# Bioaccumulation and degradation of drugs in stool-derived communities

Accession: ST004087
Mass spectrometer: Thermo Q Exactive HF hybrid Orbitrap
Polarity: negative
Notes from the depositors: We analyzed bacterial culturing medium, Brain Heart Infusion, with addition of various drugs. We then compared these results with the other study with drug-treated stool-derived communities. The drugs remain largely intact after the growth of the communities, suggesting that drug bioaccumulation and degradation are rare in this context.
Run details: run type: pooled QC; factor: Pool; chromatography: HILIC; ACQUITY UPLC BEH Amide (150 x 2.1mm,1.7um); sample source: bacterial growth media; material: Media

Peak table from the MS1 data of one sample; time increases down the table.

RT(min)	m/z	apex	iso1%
0.90	260.104	1.3e6	15
0.90	272.104	1.0e6	19
0.90	318.110	8.5e5	-
0.90	286.141	6.6e5	-
0.90	514.231	5.4e5	-
0.90	279.057	2.2e5	-
0.90	517.231	2.1e5	-
0.90	301.084	2.1e5	-
0.90	248.078	2.1e5	-
0.90	204.087	2.0e5	-
0.90	223.109	1.7e5	-
0.90	99.044	1.5e5	-
0.90	308.081	1.4e5	-
0.90	181.061	1.3e5	-
0.91	483.211	7.1e5	26
0.91	482.262	6.7e5	-
0.91	277.060	6.2e5	-
0.91	219.077	5.1e5	-
0.91	197.129	4.4e5	-
0.91	287.125	4.4e5	-
0.91	171.946	4.3e5	-
0.91	386.114	2.6e5	-
0.91	169.098	2.6e5	-
0.91	181.098	2.6e5	-
0.91	502.231	2.1e5	-
0.91	269.115	2.1e5	-
0.91	242.093	1.7e5	-
0.91	779.292	1.3e5	-
0.92	275.104	1.1e6	-
0.92	181.050	9.3e5	-
0.92	309.109	8.3e5	15
0.92	505.229	5.7e5	35
0.92	60.279	4.8e5	-
0.92	60.280	4.4e5	-
0.92	242.117	4.2e5	-
0.92	277.096	3.9e5	-
0.92	276.113	2.9e5	-
0.92	276.055	2.5e5	-
0.92	264.037	2.4e5	-
0.92	182.028	2.4e5	-
0.92	115.020	1.3e6	-
0.92	158.045	7.1e5	-
0.92	186.040	6.7e5	-
0.92	143.034	6.7e5	-
0.92	385.071	5.1e5	-
0.92	362.136	4.9e5	-
0.92	142.050	3.6e5	-
0.92	229.952	3.5e5	-
0.92	185.045	3.5e5	-
0.92	271.096	3.4e5	-
0.92	79.956	2.8e5	-
0.92	198.023	2.0e5	-
0.92	477.246	1.9e5	-
0.92	410.249	1.8e5	-
0.92	208.010	1.6e5	-
0.93	198.077	1.1e6	-
0.93	190.076	6.2e5	-
0.93	245.984	5.6e5	-
0.93	263.104	4.2e5	-
0.93	80.964	4.2e5	-
0.93	390.180	3.8e5	-
0.93	247.099	3.7e5	-
0.93	161.026	3.5e5	-
0.93	114.024	3.0e5	-
0.93	231.967	2.7e5	-
0.93	306.110	1.7e5	-
0.93	129.038	1.4e5	-
0.94	232.975	1.1e6	-
0.94	201.038	8.8e5	-
0.94	353.135	8.7e5	-
0.94	144.991	7.3e5	-
0.94	316.151	6.4e5	-
0.94	94.994	6.1e5	-
0.94	460.230	5.5e5	-
0.94	99.925	5.2e5	-
0.94	135.026	4.6e5	-
0.94	244.968	4.3e5	-
0.94	210.016	3.7e5	-
0.94	157.011	3.5e5	-
0.94	363.141	3.2e5	-
0.94	144.959	2.7e5	-
0.94	217.012	2.6e5	-
0.94	184.097	2.3e5	-
0.94	274.120	1.7e5	-
0.94	179.056	1.0e6	-
0.94	186.045	9.4e5	-
0.94	281.099	8.7e5	-
0.94	172.061	7.6e5	-
0.94	330.167	7.1e5	-
0.94	202.072	6.8e5	-
0.94	308.135	5.2e5	-
0.94	159.029	5.1e5	-
0.94	160.061	4.1e5	-
0.94	278.981	3.5e5	-
0.94	245.084	3.4e5	-
0.94	71.013	3.2e5	-
0.94	140.035	3.2e5	-
0.94	128.071	2.3e5	-
0.94	258.008	2.3e5	-
0.94	287.033	2.1e5	-
0.95	254.080	8.6e5	-
0.95	316.121	8.3e5	-
0.95	135.970	6.5e5	-
0.95	229.033	6.3e5	-
0.95	332.096	6.0e5	-
0.95	290.034	5.4e5	-
0.95	366.177	5.2e5	-
0.95	156.030	5.2e5	-
0.95	88.040	3.3e5	-
0.95	408.168	3.1e5	-
0.95	387.027	2.3e5	-
0.95	298.177	2.3e5	-
0.95	162.982	2.2e5	-
0.96	260.970	1.1e6	-
0.96	87.008	1.1e6	-
0.96	88.788	4.2e5	-
0.96	92.995	3.0e5	-
0.96	209.004	2.7e5	-
0.96	333.018	2.6e5	-
0.96	79.956	2.4e5	-
0.96	299.016	1.8e5	-
0.96	89.260	4.7e5	-
0.96	299.080	3.0e5	-
0.96	390.050	2.7e5	-
0.96	255.026	2.4e5	-
0.97	89.029	8.5e5	-
0.97	98.024	5.6e5	-
0.97	235.046	5.3e5	-
0.97	152.986	3.0e5	-
0.97	182.118	2.7e5	-
0.97	232.028	2.3e5	-
0.98	89.029	5.1e5	-
0.98	100.003	1.9e5	-
0.99	409.246	1.0e6	-
0.99	116.664	8.7e5	-
0.99	392.204	5.8e5	-
0.99	176.997	5.6e5	-
0.99	313.102	3.3e5	-
0.99	226.995	2.9e5	-
0.99	276.055	2.8e5	-
0.99	194.988	2.2e5	-
0.99	117.375	8.8e5	-
0.99	231.012	8.3e5	-
0.99	273.002	4.9e5	-
0.99	174.096	4.3e5	-
0.99	206.915	3.5e5	-
0.99	287.957	3.4e5	-
0.99	350.139	2.9e5	-
0.99	259.001	2.7e5	-
1.00	347.194	6.1e5	-
1.00	257.947	5.3e5	-
1.01	354.204	1.3e6	-
1.01	220.065	6.0e5	-
1.01	271.963	5.6e5	-
1.01	165.022	5.5e5	-
1.01	472.230	5.3e5	-
1.01	100.011	4.8e5	-
1.01	337.030	2.1e5	-
1.01	216.944	1.3e6	-
1.01	343.151	8.4e5	-
1.01	269.034	3.8e5	-
1.01	236.089	3.7e5	-
1.01	345.039	3.7e5	-
1.01	287.086	3.7e5	-
1.01	412.122	2.1e5	-
1.02	209.070	5.2e5	-
1.02	341.088	3.5e5	-
1.02	223.020	2.7e5	-
1.02	128.071	2.3e5	-
1.02	417.199	2.3e5	-
1.02	263.044	2.1e5	-
1.02	185.006	2.0e5	-
1.02	356.048	1.6e5	-
1.03	449.204	2.0e5	-
1.03	165.019	1.8e5	-
1.03	233.066	1.5e5	-
1.03	161.081	1.2e5	-
1.04	345.094	4.1e5	-
1.04	274.120	3.5e5	-
1.04	333.018	1.5e5	-
1.04	287.161	1.4e5	-
1.05	273.073	4.9e5	-
1.05	152.035	4.6e5	-
1.06	226.072	1.1e6	17
1.06	501.200	4.1e5	-
1.06	399.189	6.9e5	17
1.06	397.034	3.0e5	-
1.06	115.039	2.0e5	-
1.06	143.034	1.9e5	-
1.06	232.932	1.9e5	-
1.06	453.163	1.8e5	-
1.07	128.931	1.1e6	-
1.07	215.103	4.4e5	-
1.07	365.097	2.8e5	-
1.07	227.067	2.4e5	-
1.07	261.065	2.1e5	-
1.07	466.231	1.9e5	-
1.07	535.187	1.3e5	-
1.08	181.098	5.8e5	-
1.08	470.172	5.1e5	31
1.08	226.085	4.3e5	-
1.08	473.165	2.8e5	-
1.08	165.066	3.9e5	-
1.08	315.120	3.5e5	-
1.08	173.003	1.2e5	-
1.09	293.076	3.2e5	-
1.09	193.995	2.4e5	-
1.09	179.038	2.3e5	-
1.09	153.066	2.1e5	-
1.09	122.975	1.7e5	-
1.09	229.952	1.4e5	-
1.09	191.056	1.2e5	-
1.09	519.159	6.5e5	28
1.09	475.182	1.8e5	-
1.09	369.038	1.7e5	-
1.09	111.008	1.5e5	-
1.09	428.167	1.5e5	-
1.09	320.099	1.4e5	-
1.09	72.992	1.2e5	-
1.10	148.062	8.1e5	7
1.10	212.104	6.3e5	-
1.10	440.132	3.3e5	40
1.10	113.007	2.8e5	-
1.10	342.149	2.3e5	-
1.10	290.082	1.7e5	-
1.10	161.026	1.6e5	-
1.10	257.006	1.5e5	-
1.10	295.053	1.4e5	-
1.10	181.071	1.3e5	-
1.10	207.051	1.2e5	-
1.10	92.006	1.2e5	-
1.11	487.187	1.0e6	24
1.11	103.003	9.3e5	-
1.11	202.108	8.2e5	9
1.11	101.024	6.8e5	-
1.11	325.013	4.0e5	-
1.11	142.050	2.9e5	-
1.11	472.188	1.9e5	-
1.11	255.135	1.3e5	-
1.12	238.049	1.9e5	-
1.12	265.068	1.5e5	-
1.12	455.215	1.1e6	25
1.12	230.067	4.3e5	-
1.12	283.130	1.9e5	-
1.12	509.169	1.2e5	-
1.12	372.214	1.2e5	-
1.13	147.029	1.1e6	7
1.13	290.034	3.0e5	-
1.13	228.100	2.4e5	-
1.13	263.081	2.3e5	-
1.13	196.072	2.2e5	-
1.13	317.135	1.8e5	-
1.13	167.082	1.6e5	-
1.13	169.061	1.5e5	-
1.13	371.055	1.4e5	-
1.14	174.077	1.3e6	8
1.14	168.066	1.1e6	-
1.14	171.946	3.6e5	-
1.14	316.065	2.8e5	-
1.14	186.077	2.1e5	-
1.14	256.119	1.7e5	-
1.14	430.183	1.2e5	-
1.14	201.051	2.5e5	-
1.14	273.146	1.8e5	-
1.14	248.078	1.8e5	-
1.14	269.115	1.8e5	-
1.14	568.300	1.2e5	-
1.15	327.029	2.8e5	-
1.15	162.839	1.4e5	-
1.16	182.093	3.7e5	-
1.16	160.841	1.6e5	-
1.16	350.148	1.2e5	-
1.17	210.088	1.2e5	-
1.17	211.072	1.1e6	-
1.17	175.061	5.7e5	-
1.17	203.997	3.3e5	-
1.17	157.011	2.0e5	-
1.18	258.092	3.3e5	-
1.19	89.038	4.1e5	-
1.19	310.097	2.6e5	25
1.19	326.111	1.8e5	-
1.20	213.124	6.6e5	10
1.20	376.165	4.4e5	29
1.20	403.184	2.1e5	24
1.20	364.152	1.9e5	-
1.20	296.125	1.7e5	-
1.20	209.066	1.2e5	-
1.20	130.050	7.2e5	-
1.20	424.150	1.5e5	-
1.21	204.041	8.5e5	12
1.21	226.120	4.1e5	-
1.21	206.013	1.8e5	-
1.21	164.035	1.6e5	-
1.21	229.083	1.2e5	-
1.22	80.916	1.0e6	-
1.22	78.918	8.4e5	-
1.22	454.181	1.7e5	-
1.22	239.077	1.3e5	-
1.22	199.072	1.2e5	-
1.23	345.121	5.0e5	23
1.24	131.034	2.0e5	-
1.24	102.055	1.2e6	7
1.24	275.123	5.9e5	-
1.24	320.125	5.3e5	19
1.24	149.045	4.0e5	-
1.24	195.051	2.4e5	-
1.24	227.038	2.0e5	-
1.25	89.026	2.0e5	-
1.25	356.044	2.0e5	-
1.25	117.043	1.7e5	-
1.25	362.111	1.4e5	-
1.25	270.073	1.2e5	-
1.26	177.040	3.5e5	-
1.26	309.046	2.0e5	-
1.26	354.046	2.0e5	-
1.26	502.231	1.6e5	-
1.26	259.055	1.6e5	-
1.27	299.115	1.3e6	17
1.27	61.987	5.8e5	-
1.27	229.119	5.6e5	-
1.27	224.988	3.3e5	-
1.27	226.986	3.0e5	-
1.27	373.173	2.4e5	-
1.27	140.985	2.1e5	-
1.27	333.083	1.8e5	-
1.27	227.117	1.2e5	-
1.27	367.004	1.2e5	-
1.27	183.113	4.4e5	-
1.27	435.189	3.2e5	-
1.27	311.044	2.3e5	-
1.27	335.092	1.7e5	-
1.27	276.120	1.7e5	-
1.27	527.227	1.7e5	-
1.27	130.044	1.5e5	-
1.28	287.004	6.4e5	12
1.28	379.041	5.8e5	14
1.28	257.114	5.3e5	-
1.28	182.045	4.1e5	-
1.28	341.192	3.9e5	-
1.28	309.028	2.3e5	-
1.28	423.116	2.2e5	-
1.28	338.136	1.9e5	-
1.28	321.071	1.9e5	-
1.28	132.054	1.6e5	-
1.28	444.182	1.3e5	-
1.28	261.109	1.2e5	-
1.29	420.114	1.3e6	22
1.29	229.976	1.4e5	-
1.29	430.174	1.2e5	-
1.29	358.162	2.6e5	-
1.29	307.030	2.5e5	-
1.29	331.655	2.2e5	-
1.29	259.130	2.0e5	-
1.29	248.741	2.0e5	-
1.29	275.981	1.8e5	-
1.29	273.109	1.6e5	-
1.29	329.658	1.6e5	-
1.29	450.189	1.4e5	-
1.29	215.067	1.4e5	-
1.30	314.172	5.5e5	-
1.30	252.737	3.1e5	-
1.30	198.038	2.1e5	-
1.30	251.023	1.8e5	-
1.31	222.765	1.7e5	-
1.31	375.605	2.4e5	-
1.31	182.824	1.7e5	-
1.31	285.708	1.7e5	-
1.31	373.607	1.5e5	-
1.31	145.014	1.2e5	-
1.32	380.146	3.3e5	-
1.32	377.603	1.5e5	-
1.32	301.769	1.4e5	-
1.32	239.140	1.3e5	-
1.33	422.112	1.3e6	-
1.33	296.687	5.4e5	-
1.33	294.689	5.4e5	-
1.33	204.051	5.1e5	-
1.33	250.739	4.8e5	-
1.33	331.012	4.6e5	-
1.33	133.021	3.4e5	-
1.33	394.099	3.3e5	-
1.33	396.096	3.2e5	-
1.33	197.093	2.3e5	-
1.33	295.030	2.2e5	-
1.33	292.691	1.7e5	-
1.33	287.706	1.6e5	-
1.33	224.763	1.6e5	-
1.33	257.024	1.4e5	-
1.33	287.014	1.3e5	-
1.34	329.014	4.0e5	17
1.34	206.789	2.4e5	-
1.34	297.028	2.1e5	-
1.34	298.684	1.6e5	-
1.34	204.791	1.6e5	-
1.34	335.110	1.6e5	-
1.34	247.076	1.4e5	-
1.34	283.978	5.5e5	-
1.34	171.041	5.2e5	-
1.34	285.976	5.1e5	-
1.34	133.079	4.0e5	-
